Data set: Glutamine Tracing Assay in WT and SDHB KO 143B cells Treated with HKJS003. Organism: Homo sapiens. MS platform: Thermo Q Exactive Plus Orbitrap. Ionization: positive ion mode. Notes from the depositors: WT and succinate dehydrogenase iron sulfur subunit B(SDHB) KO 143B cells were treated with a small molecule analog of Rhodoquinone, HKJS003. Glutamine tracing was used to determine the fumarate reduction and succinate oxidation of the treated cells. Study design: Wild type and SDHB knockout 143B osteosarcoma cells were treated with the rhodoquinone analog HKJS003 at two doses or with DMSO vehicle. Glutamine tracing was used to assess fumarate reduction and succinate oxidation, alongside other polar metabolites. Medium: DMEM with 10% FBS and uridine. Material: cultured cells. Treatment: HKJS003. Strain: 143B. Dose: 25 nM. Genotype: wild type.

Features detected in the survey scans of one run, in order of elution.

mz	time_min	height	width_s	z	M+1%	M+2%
115.070	9.75	3.1e4	19	-	-	-
261.037	9.77	8.8e4	14	-	-	-
358.876	9.77	8.6e4	16	-	-	-
315.130	9.77	5.7e4	7	-	-	-
118.091	9.77	4.2e4	19	-	-	-
336.894	9.77	3.7e4	7	-	-	-
111.044	9.77	3.4e4	17	-	-	-
169.097	9.77	3.4e4	13	-	-	-
192.102	9.77	3.2e4	10	-	-	-
357.934	9.79	8.8e4	19	-	-	-
244.067	9.79	4.6e4	7	-	-	-
240.925	9.79	3.9e4	19	-	-	-
70.049	9.79	3.4e4	29	-	-	-
398.994	9.79	3.4e4	6	-	-	-
313.321	9.79	3.2e4	12	-	-	-
300.984	9.82	9.1e4	65	-	-	-
278.910	9.82	8.5e4	17	-	-	-
380.858	9.82	7.2e4	14	-	-	-
313.030	9.82	5.2e4	12	-	-	-
414.885	9.82	4.9e4	13	-	-	-
219.006	9.82	4.3e4	7	-	-	-
259.957	9.82	3.9e4	61	-	-	-
687.202	9.82	3.7e4	26	-	-	-
258.207	9.82	3.6e4	29	-	-	-
336.106	9.82	3.4e4	6	-	-	-
120.966	9.82	3.0e4	13	-	-	-
273.037	9.84	7.2e4	13	-	-	-
167.118	9.84	3.7e4	20	-	-	-
124.059	9.84	3.3e4	17	-	-	-
125.096	9.84	2.9e4	12	-	-	-
276.155	9.87	1.5e5	10	-	-	-
205.082	9.87	1.1e5	12	-	-	-
179.049	9.87	5.0e4	42	-	-	-
210.099	9.87	4.8e4	12	-	-	-
133.086	9.87	3.9e4	27	-	-	-
120.091	9.87	2.7e4	17	-	-	-
627.950	9.89	9.5e4	16	-	-	-
258.663	9.89	5.6e4	13	-	-	-
234.222	9.89	3.4e4	26	-	-	-
529.970	9.91	2.7e5	15	1	37	23
